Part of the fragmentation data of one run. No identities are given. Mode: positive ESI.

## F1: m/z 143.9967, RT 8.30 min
56.9653: 18
60.9581: 10
60.9868: 12
62.9293: 15
78.9971: 21
84.9597: 999
97.0076: 137
102.0131: 48
102.9476: 19
102.9702: 189
120.0235: 516
120.9807: 58
121.0266: 18
121.9660: 60
122.0191: 549
126.9560: 16

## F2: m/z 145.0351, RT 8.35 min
60.9868: 11
78.9975: 11
84.9597: 175
97.0076: 72
102.9704: 17
104.0087: 26
120.8441: 11
121.9662: 104
122.0191: 999
145.0350: 17

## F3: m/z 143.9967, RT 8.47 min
62.9295: 16
78.9972: 23
84.9597: 999
97.0076: 174
102.0133: 55
102.9481: 23
102.9701: 175
117.8559: 13
120.0235: 477
120.9649: 14
120.9812: 67
121.0272: 15
121.9663: 69
122.0191: 498

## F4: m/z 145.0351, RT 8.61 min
62.9293: 26
78.9971: 18
84.9597: 195
88.0545: 11
97.0075: 55
102.9699: 11
104.0088: 22
121.9659: 102
122.0191: 999

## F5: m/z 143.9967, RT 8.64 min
60.9866: 18
68.0389: 10
78.9972: 43
84.9597: 999
97.0076: 167
102.0130: 47
102.9480: 22
102.9700: 137
103.9626: 11
120.0235: 447
120.9651: 14
120.9808: 21
121.0269: 15
121.9660: 59
122.0191: 459

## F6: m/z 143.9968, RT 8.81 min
56.9652: 13
60.9869: 17
78.9972: 48
84.9598: 999
97.0077: 174
102.0129: 60
102.9701: 152
120.0235: 492
120.9652: 18
120.9803: 22
121.9659: 82
122.0191: 541

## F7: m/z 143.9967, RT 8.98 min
55.0113: 10
56.9654: 11
60.9872: 11
78.9974: 46
83.9300: 15
84.9597: 999
97.0076: 163
102.0135: 43
102.9481: 17
102.9702: 129
120.0235: 484
120.9808: 43
121.9664: 53
121.9895: 10
122.0191: 483

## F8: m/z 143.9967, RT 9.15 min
56.9653: 16
78.9973: 29
83.9303: 15
84.9597: 999
97.0076: 180
102.0133: 16
102.9702: 152
117.8762: 13
120.0235: 508
120.9650: 19
120.9812: 53
121.9665: 79
122.0191: 505

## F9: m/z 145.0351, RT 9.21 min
84.9598: 190
90.1134: 11
97.0072: 88
102.9704: 27
104.0089: 22
109.0712: 12
120.0239: 13
121.9662: 135
122.0191: 999

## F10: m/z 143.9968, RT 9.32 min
56.9653: 12
62.9296: 17
67.9636: 12
78.9972: 27
83.9297: 13
84.9598: 999
97.0077: 129
102.0131: 27
102.9703: 155
104.0086: 12
120.0235: 388
120.9805: 31
121.9662: 67
122.0192: 514
126.9562: 16
127.8872: 12

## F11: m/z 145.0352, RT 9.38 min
62.9294: 11
78.9972: 15
84.9598: 197
97.0076: 67
102.9701: 21
103.9548: 11
104.0089: 10
121.9659: 105
122.0191: 999

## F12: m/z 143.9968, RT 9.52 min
56.9651: 15
78.9972: 41
84.9597: 999
85.9635: 11
97.0076: 160
102.0130: 24
102.9702: 146
103.9556: 13
120.0235: 468
120.9808: 43
121.0269: 16
121.9659: 48
122.0191: 440

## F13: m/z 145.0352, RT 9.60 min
62.9294: 15
66.0884: 11
70.9859: 12
76.0305: 11
84.9598: 204
85.9627: 12
97.0076: 75
102.9699: 12
103.9557: 15
104.0083: 21
121.9656: 107
122.0191: 999

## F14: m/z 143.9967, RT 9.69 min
55.9411: 10
71.9521: 15
78.9972: 28
84.9597: 999
97.0075: 168
102.0131: 56
102.9485: 13
102.9704: 170
104.0081: 22
120.0235: 540
120.9809: 29
121.0268: 15
121.9660: 91
122.0191: 537

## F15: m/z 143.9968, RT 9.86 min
56.9653: 21
60.9870: 31
62.9294: 88
78.9972: 72
84.9598: 999
97.0074: 201
102.0130: 85
102.9700: 182
103.9553: 33
104.0086: 26
120.0235: 634
120.9806: 41
121.0266: 23
121.9661: 417
122.0191: 789

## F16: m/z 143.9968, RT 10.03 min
60.9581: 25
62.9296: 135
78.9973: 43
79.0183: 136
84.9598: 600
88.0232: 22
97.0076: 191
102.0133: 35
102.9706: 122
103.9561: 96
104.0091: 33
104.1445: 19
120.0235: 601
120.9656: 31
121.9661: 802
122.0191: 999

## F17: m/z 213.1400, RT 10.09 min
88.0757: 83
129.0478: 227
131.0262: 40
131.9296: 187
145.0426: 244
149.9407: 366
195.1312: 197
197.1102: 57
213.1414: 999

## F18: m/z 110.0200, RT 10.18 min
72.9373: 38
77.9989: 135
81.0699: 11
86.0066: 24
87.0041: 999
88.0041: 18
90.9476: 29
96.0093: 91

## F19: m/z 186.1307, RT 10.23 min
61.0108: 113
61.9299: 57
70.9800: 52
79.0212: 310
83.0857: 56
88.0219: 65
88.1026: 56
93.0366: 311
95.0157: 102
121.9666: 76
122.9643: 304
145.1041: 74
145.9815: 58
163.1153: 523
163.9877: 100
186.1276: 999

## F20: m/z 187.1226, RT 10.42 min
88.0214: 87
122.9646: 134
130.0392: 12
145.9803: 25
172.0995: 23
187.1227: 999

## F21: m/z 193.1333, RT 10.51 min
58.0657: 78
70.9420: 172
70.9582: 88
72.9373: 22
88.9523: 52
88.9682: 14
95.0856: 14
109.1013: 14
111.9683: 999
111.9843: 173
113.9636: 47
128.9731: 70
129.9789: 457
130.9665: 128
134.0962: 45
135.0441: 201
136.1118: 22
146.9731: 48
146.9822: 49
148.1117: 15
148.9771: 181
151.9908: 39
152.9944: 27
169.9898: 47
171.0054: 16
175.1223: 25
176.0821: 15
193.1335: 233

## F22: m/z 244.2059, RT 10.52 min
134.9914: 76
155.9057: 68
244.2080: 999

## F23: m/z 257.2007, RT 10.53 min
69.0978: 26
169.7906: 31
257.2021: 999

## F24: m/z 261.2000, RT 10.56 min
74.0121: 542
171.8110: 699
175.8261: 735
176.1437: 919
190.1601: 666
202.1582: 999

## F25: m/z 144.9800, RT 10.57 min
62.9294: 200
80.9394: 11
103.9555: 139
121.9661: 999
122.9705: 12
144.9820: 43

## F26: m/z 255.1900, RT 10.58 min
69.0703: 926
83.0850: 999
113.0061: 969
121.0799: 969

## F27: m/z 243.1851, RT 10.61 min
156.9827: 20
243.1855: 999

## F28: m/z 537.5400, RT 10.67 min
256.7506: 50
281.2945: 311
282.2782: 999
282.3065: 51
283.2809: 92
299.3050: 208
355.1559: 46

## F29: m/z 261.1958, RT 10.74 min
202.1590: 113
261.1962: 999

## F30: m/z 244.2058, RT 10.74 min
66.9601: 67
195.9817: 74
244.2063: 999

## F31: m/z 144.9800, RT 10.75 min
62.9294: 196
103.9555: 147
121.9661: 999
122.9702: 11
144.9821: 37

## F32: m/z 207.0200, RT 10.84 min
53.0805: 39
86.9065: 48
115.9641: 999
133.9742: 347
145.1762: 45
148.1119: 216
165.9909: 54

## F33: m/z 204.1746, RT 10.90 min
72.9374: 42
84.0494: 32
100.8769: 32
106.0924: 31
113.9636: 999
131.9742: 404
154.9907: 52
204.1746: 763

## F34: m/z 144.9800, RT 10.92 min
62.9294: 189
103.9555: 147
120.9648: 17
121.9661: 999
122.9692: 16
144.9820: 42

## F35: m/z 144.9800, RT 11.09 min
62.9294: 178
103.9553: 140
120.9648: 13
121.9660: 999
144.9823: 37

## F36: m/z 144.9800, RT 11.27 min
62.9294: 154
103.9555: 114
120.9645: 16
121.9660: 999
144.9820: 45

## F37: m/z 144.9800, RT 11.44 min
62.9294: 177
103.9556: 134
120.9650: 11
121.9660: 999
144.9822: 18

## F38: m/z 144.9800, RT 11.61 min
62.9293: 204
80.9398: 13
103.9553: 106
121.9659: 999
144.9816: 49

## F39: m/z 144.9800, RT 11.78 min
62.9294: 197
84.9950: 11
103.9554: 141
120.9652: 19
121.9659: 999
135.9131: 13
144.9814: 27

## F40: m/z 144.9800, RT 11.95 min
61.0099: 11
62.9294: 213
103.9552: 140
110.0328: 13
120.9646: 16
121.9660: 999
129.1725: 16
135.0267: 13
144.9824: 26

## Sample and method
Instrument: Q Exactive
Run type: blank
Method: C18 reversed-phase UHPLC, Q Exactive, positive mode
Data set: SEED - Rat Cecum
MassIVE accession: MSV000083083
